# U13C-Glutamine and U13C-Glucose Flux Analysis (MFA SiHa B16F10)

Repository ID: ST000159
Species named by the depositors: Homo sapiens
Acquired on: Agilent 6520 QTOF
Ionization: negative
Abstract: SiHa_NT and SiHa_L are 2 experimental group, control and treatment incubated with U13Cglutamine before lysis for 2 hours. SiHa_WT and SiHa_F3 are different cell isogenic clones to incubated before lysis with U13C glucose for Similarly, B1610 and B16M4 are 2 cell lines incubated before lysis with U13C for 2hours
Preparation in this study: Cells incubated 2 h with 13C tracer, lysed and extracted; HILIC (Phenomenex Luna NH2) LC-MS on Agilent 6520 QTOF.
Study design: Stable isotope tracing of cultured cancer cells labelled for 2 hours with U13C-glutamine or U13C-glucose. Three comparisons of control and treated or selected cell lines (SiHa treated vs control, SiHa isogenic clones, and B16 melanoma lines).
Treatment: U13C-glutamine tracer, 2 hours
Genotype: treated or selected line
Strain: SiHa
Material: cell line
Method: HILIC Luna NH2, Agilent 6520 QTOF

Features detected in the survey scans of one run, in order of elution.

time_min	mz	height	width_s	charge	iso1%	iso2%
22.42	275.106	1.4e3	63	-	-	-
22.42	196.996	1.3e3	6	-	-	-
22.42	614.771	1.0e3	20	-	-	-
22.44	503.837	1.4e3	135	-	-	-
22.44	195.032	1.4e3	44	-	-	-
22.44	235.923	9.9e2	38	-	-	-
22.45	562.843	2.2e3	101	-	-	-
22.45	330.848	2.0e3	62	-	-	-
22.45	614.784	1.1e3	53	-	-	-
22.47	314.885	1.9e3	12	-	-	-
22.49	400.862	2.1e3	217	-	-	-
22.49	350.859	1.4e3	20	-	-	-
22.50	358.880	1.9e3	144	-	-	-
22.50	725.796	1.8e3	218	-	-	-
22.50	475.306	1.1e3	32	-	-	-
22.50	271.880	9.8e2	21	-	-	-
22.50	660.788	9.7e2	52	-	-	-
22.50	255.235	9.6e2	12	-	-	-
22.52	736.770	1.2e3	30	-	-	-
22.52	498.846	1.1e3	31	-	-	-
22.52	665.797	1.1e3	7	-	-	-
22.54	880.023	2.8e3	5	-	-	-
22.54	983.004	2.8e3	4	-	-	-
22.54	317.892	2.7e3	170	-	-	-
22.54	691.977	2.7e3	5	-	-	-
22.54	175.957	1.4e3	147	-	-	-
22.54	1030.015	1.2e3	9	-	-	-
22.54	255.233	1.2e3	50	-	-	-
22.54	150.938	1.1e3	12	-	-	-
22.55	623.823	3.2e3	282	-	-	-
22.55	361.899	1.3e3	55	-	-	-
22.55	866.737	1.2e3	118	1	71	-
22.55	157.123	9.9e2	69	-	-	-
22.57	270.931	1.8e3	48	-	-	-
22.57	806.769	1.1e3	178	-	-	-
22.59	604.813	3.0e3	285	-	-	-
22.59	787.762	1.4e3	151	-	-	-
22.59	265.003	1.4e3	21	-	-	-
22.59	674.801	1.2e3	7	-	-	-
22.59	703.798	1.0e3	67	-	-	-
22.60	176.932	2.1e3	15	-	-	-
22.60	863.743	1.9e3	178	-	-	-
22.60	664.777	1.5e3	9	-	-	-
22.60	177.039	1.4e3	26	-	-	-
22.62	803.773	1.5e3	123	-	-	-
22.64	276.930	1.9e3	5	-	-	-
22.64	272.931	1.4e3	20	-	-	-
22.64	708.786	1.1e3	10	-	-	-
22.65	483.881	1.5e3	109	-	-	-
22.65	514.945	1.1e3	14	-	-	-
22.65	157.945	9.8e2	23	-	-	-
22.67	553.818	2.4e3	159	-	-	-
22.67	444.956	1.0e3	40	-	-	-
22.67	504.838	9.9e2	14	-	-	-
22.69	522.842	1.2e3	75	-	-	-
22.69	648.810	1.2e3	6	-	-	-
22.70	382.904	1.8e3	12	-	-	-
22.70	330.899	1.6e3	29	-	-	-
22.72	551.816	1.5e3	34	-	-	-
22.72	330.995	1.1e3	9	-	-	-
22.72	254.958	1.1e3	8	-	-	-
22.72	673.788	1.0e3	17	-	-	-
22.74	212.914	1.3e3	11	-	-	-
22.74	743.765	1.2e3	12	-	-	-
22.74	491.801	1.2e3	8	-	-	-
22.75	561.829	2.2e3	59	-	-	-
22.75	332.885	1.7e3	60	-	-	-
22.75	146.029	1.0e3	46	-	-	-
22.77	556.809	1.1e3	36	-	-	-
22.77	137.042	1.0e3	40	-	-	-
22.79	478.838	2.1e3	120	-	-	-
22.79	538.804	1.6e3	46	-	-	-
22.79	779.775	1.0e3	123	-	-	-
22.79	418.866	1.0e3	6	-	-	-
22.79	907.746	9.9e2	44	-	-	-
22.80	168.962	1.8e3	6	-	-	-
22.80	664.783	1.7e3	213	-	-	-
22.80	865.741	1.7e3	143	-	-	-
22.80	348.855	1.4e3	6	-	-	-
22.80	630.795	1.3e3	62	-	-	-
22.80	884.747	9.9e2	42	-	-	-
22.82	581.814	2.4e3	183	-	-	-
22.82	514.947	1.1e3	35	-	-	-
22.82	563.849	9.9e2	18	-	-	-
22.82	498.845	9.9e2	21	-	-	-
22.84	319.885	2.4e3	12	-	-	-
22.84	340.895	2.3e3	178	-	-	-
22.84	174.057	1.9e3	4	-	-	-
22.85	392.851	1.3e3	51	-	-	-
22.87	543.849	2.5e3	57	-	-	-
22.87	253.021	2.5e3	326	-	-	-
22.87	698.774	1.5e3	79	-	-	-
22.87	582.811	1.4e3	148	-	-	-
22.87	648.817	1.2e3	35	-	-	-
22.87	254.955	1.2e3	14	-	-	-
22.87	663.784	1.2e3	182	-	-	-
22.87	255.234	1.1e3	31	-	-	-
22.89	254.907	2.7e3	104	-	-	-
22.89	176.935	2.0e3	17	-	-	-
22.89	778.775	1.6e3	380	-	-	-
